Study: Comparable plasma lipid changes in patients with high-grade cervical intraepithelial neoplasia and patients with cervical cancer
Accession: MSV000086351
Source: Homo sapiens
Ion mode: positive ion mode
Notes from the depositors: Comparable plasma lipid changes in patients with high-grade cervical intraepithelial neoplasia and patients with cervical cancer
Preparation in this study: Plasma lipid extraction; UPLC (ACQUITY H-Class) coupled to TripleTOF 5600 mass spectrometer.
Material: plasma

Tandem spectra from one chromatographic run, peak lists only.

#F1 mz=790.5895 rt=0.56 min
mz=684.8709 int=89; mz=728.8152 int=89; mz=728.8647 int=89; mz=746.7986 int=89; mz=759.8866 int=89; mz=788.1202 int=89; mz=790.5853 int=1000

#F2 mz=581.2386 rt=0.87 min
mz=195.0994 int=52; mz=253.0929 int=103; mz=283.0976 int=160; mz=283.1023 int=160; mz=283.1095 int=526; mz=295.1038 int=366; mz=581.2372 int=686; mz=581.2441 int=1000

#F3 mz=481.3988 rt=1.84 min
mz=59.0607 int=89; mz=481.4010 int=1000

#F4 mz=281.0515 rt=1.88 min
mz=149.0190 int=168; mz=149.0242 int=332; mz=150.0228 int=223; mz=150.0280 int=386; mz=151.0195 int=109; mz=151.0264 int=332; mz=151.0299 int=168; mz=194.9236 int=168; mz=207.0852 int=168; mz=207.0913 int=277; mz=281.0495 int=1000

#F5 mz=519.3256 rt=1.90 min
mz=104.1072 int=102; mz=139.1416 int=33; mz=184.0680 int=102; mz=389.8882 int=33; mz=421.0207 int=33; mz=426.3456 int=33; mz=429.2972 int=33; mz=433.2142 int=33; mz=440.7338 int=33; mz=465.3797 int=33; mz=479.3544 int=33; mz=482.2604 int=33; mz=517.7274 int=66; mz=519.3264 int=1000

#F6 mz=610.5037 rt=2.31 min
mz=355.0730 int=839; mz=575.4573 int=484; mz=593.4714 int=1000; mz=593.4921 int=484; mz=610.4954 int=645; mz=610.5093 int=484

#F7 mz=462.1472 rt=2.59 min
mz=341.0142 int=152; mz=429.0835 int=201; mz=429.0923 int=299; mz=445.0958 int=152; mz=445.1047 int=402; mz=445.1107 int=549; mz=445.1167 int=1000; mz=445.1226 int=652; mz=445.1286 int=603; mz=445.1435 int=299

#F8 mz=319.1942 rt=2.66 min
mz=109.1004 int=44; mz=151.0943 int=44; mz=233.9323 int=44; mz=236.0766 int=44; mz=236.8957 int=44; mz=319.1895 int=1000

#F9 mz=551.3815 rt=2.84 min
mz=256.0998 int=44; mz=301.1434 int=44; mz=346.3387 int=44; mz=447.7642 int=44; mz=458.7855 int=44; mz=482.2412 int=44; mz=489.7977 int=44; mz=491.9389 int=44; mz=492.3025 int=135; mz=493.3124 int=44; mz=506.0083 int=44; mz=507.9011 int=44; mz=551.3789 int=1000; mz=551.3856 int=960

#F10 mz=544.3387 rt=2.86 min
mz=253.1399 int=57; mz=485.2622 int=234; mz=526.3011 int=177; mz=529.4076 int=114; mz=544.3387 int=1000; mz=544.3453 int=828

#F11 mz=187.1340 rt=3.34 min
mz=88.0218 int=363; mz=104.9930 int=177; mz=145.0957 int=274; mz=169.9631 int=274; mz=187.1326 int=1000

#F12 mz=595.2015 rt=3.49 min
mz=59.0608 int=235; mz=59.0662 int=143; mz=527.0829 int=46; mz=595.1944 int=908; mz=595.2013 int=1000

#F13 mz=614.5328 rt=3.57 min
mz=281.2459 int=673; mz=317.2511 int=328; mz=317.2661 int=1000; mz=597.4807 int=328; mz=597.5014 int=509

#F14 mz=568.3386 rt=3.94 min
mz=357.3289 int=244; mz=465.2331 int=244; mz=525.3677 int=622; mz=525.3871 int=378; mz=525.4034 int=378; mz=533.4526 int=244; mz=551.4422 int=378; mz=551.4554 int=378; mz=568.3448 int=1000

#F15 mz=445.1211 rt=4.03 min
mz=59.0652 int=577; mz=59.0696 int=718; mz=429.0891 int=1000; mz=445.1194 int=577

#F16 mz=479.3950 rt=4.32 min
mz=88.1106 int=250; mz=88.1146 int=348; mz=89.1148 int=152; mz=479.3953 int=1000

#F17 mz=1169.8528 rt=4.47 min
mz=221.1418 int=24; mz=1169.8381 int=1000; mz=1169.8527 int=736; mz=1169.8623 int=839

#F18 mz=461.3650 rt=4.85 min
mz=199.1276 int=93; mz=318.1877 int=93; mz=341.0187 int=93; mz=444.3262 int=93; mz=445.1218 int=145; mz=452.8367 int=145; mz=452.8427 int=192; mz=452.8487 int=238; mz=452.8607 int=285; mz=452.8668 int=145; mz=453.3299 int=145; mz=461.3611 int=1000; mz=461.3672 int=715

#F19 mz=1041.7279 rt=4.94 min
mz=265.2495 int=43; mz=449.3146 int=43; mz=947.6838 int=43; mz=950.5306 int=43; mz=951.8029 int=43; mz=957.9590 int=43; mz=1038.5133 int=87; mz=1041.7167 int=680; mz=1041.7303 int=1000

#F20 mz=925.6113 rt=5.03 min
mz=922.7195 int=61; mz=925.6059 int=939; mz=925.6145 int=1000

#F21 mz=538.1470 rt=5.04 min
mz=223.0558 int=62; mz=281.0330 int=62; mz=282.0500 int=96; mz=297.0826 int=96; mz=417.0438 int=62; mz=505.0908 int=96; mz=521.1149 int=158; mz=521.1246 int=127; mz=529.9833 int=65; mz=538.1461 int=1000

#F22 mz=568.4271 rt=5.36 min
mz=133.0858 int=106; mz=476.3551 int=106; mz=551.4488 int=106; mz=568.4189 int=595; mz=568.4324 int=1000

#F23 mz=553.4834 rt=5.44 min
mz=59.0705 int=34; mz=128.9522 int=34; mz=536.4562 int=205; mz=536.4791 int=104; mz=553.4850 int=1000

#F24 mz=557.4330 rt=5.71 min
mz=548.8978 int=96; mz=549.4044 int=149; mz=557.4313 int=1000; mz=557.4380 int=952

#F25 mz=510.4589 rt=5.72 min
mz=450.1030 int=103; mz=493.4231 int=256; mz=493.4325 int=256; mz=493.4482 int=308; mz=510.4589 int=949; mz=510.4653 int=1000

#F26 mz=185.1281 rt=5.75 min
mz=58.0716 int=244; mz=84.0783 int=756; mz=84.0822 int=756; mz=102.0090 int=488; mz=108.0802 int=488; mz=126.0919 int=488; mz=143.1182 int=488; mz=185.1300 int=1000

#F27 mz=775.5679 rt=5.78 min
mz=243.1587 int=70; mz=757.5267 int=140; mz=757.5461 int=497; mz=757.5695 int=217; mz=775.5676 int=1000

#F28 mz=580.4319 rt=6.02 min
mz=183.1760 int=40; mz=301.1391 int=81; mz=480.7880 int=40; mz=493.0026 int=40; mz=493.0685 int=40; mz=493.2881 int=40; mz=495.8427 int=40; mz=518.8148 int=40; mz=519.3846 int=40; mz=580.4272 int=1000; mz=580.4340 int=959

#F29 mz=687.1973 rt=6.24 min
mz=687.1655 int=327; mz=687.1804 int=600; mz=687.1951 int=1000; mz=687.2026 int=673; mz=687.2100 int=891; mz=687.2211 int=455; mz=687.2359 int=218; mz=687.3840 int=146; mz=687.4137 int=146; mz=687.4507 int=146; mz=687.4581 int=109; mz=687.5322 int=146; mz=687.5471 int=146; mz=687.5730 int=146; mz=687.5804 int=109

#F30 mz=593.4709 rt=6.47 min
mz=584.9335 int=210; mz=593.4662 int=631; mz=593.4766 int=1000

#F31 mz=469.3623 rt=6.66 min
mz=59.0652 int=44; mz=59.0750 int=44; mz=363.0058 int=44; mz=382.2292 int=44; mz=383.9466 int=44; mz=469.3570 int=316; mz=469.3631 int=1000

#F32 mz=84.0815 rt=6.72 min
mz=84.0407 int=45; mz=84.0822 int=1000

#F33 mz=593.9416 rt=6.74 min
mz=134.0968 int=54; mz=397.3696 int=109; mz=397.3837 int=337; mz=585.4241 int=163; mz=585.4378 int=163; mz=593.9432 int=1000; mz=593.9501 int=946

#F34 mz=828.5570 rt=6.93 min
mz=810.5766 int=129; mz=828.5515 int=1000; mz=828.5596 int=800

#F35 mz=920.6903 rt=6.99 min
mz=285.2245 int=45; mz=858.7239 int=89; mz=920.6823 int=1000; mz=920.6909 int=544; mz=920.7037 int=544

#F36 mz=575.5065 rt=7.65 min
mz=59.0607 int=31; mz=263.2322 int=31; mz=516.0874 int=31; mz=518.1147 int=31; mz=523.8680 int=31; mz=531.9414 int=31; mz=533.0728 int=31; mz=535.0907 int=31; mz=543.5462 int=31; mz=544.6964 int=31; mz=557.5058 int=31; mz=573.7319 int=62; mz=575.4998 int=1000; mz=575.5100 int=680

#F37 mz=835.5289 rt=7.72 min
mz=575.4771 int=294; mz=575.4839 int=397; mz=575.4941 int=1000; mz=575.5043 int=1000; mz=575.5110 int=706; mz=835.5295 int=647

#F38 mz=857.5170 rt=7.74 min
mz=851.7671 int=52; mz=857.5084 int=1000; mz=857.5167 int=835; mz=857.5291 int=709

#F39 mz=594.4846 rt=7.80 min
mz=104.1028 int=31; mz=490.8739 int=31; mz=507.4203 int=31; mz=534.8303 int=31; mz=535.1244 int=31; mz=536.1741 int=31; mz=536.8973 int=31; mz=594.4868 int=1000

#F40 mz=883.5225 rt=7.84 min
mz=283.0142 int=81; mz=779.5134 int=40; mz=779.8054 int=40; mz=782.5302 int=40; mz=789.5574 int=40; mz=883.5176 int=1000; mz=883.5261 int=625
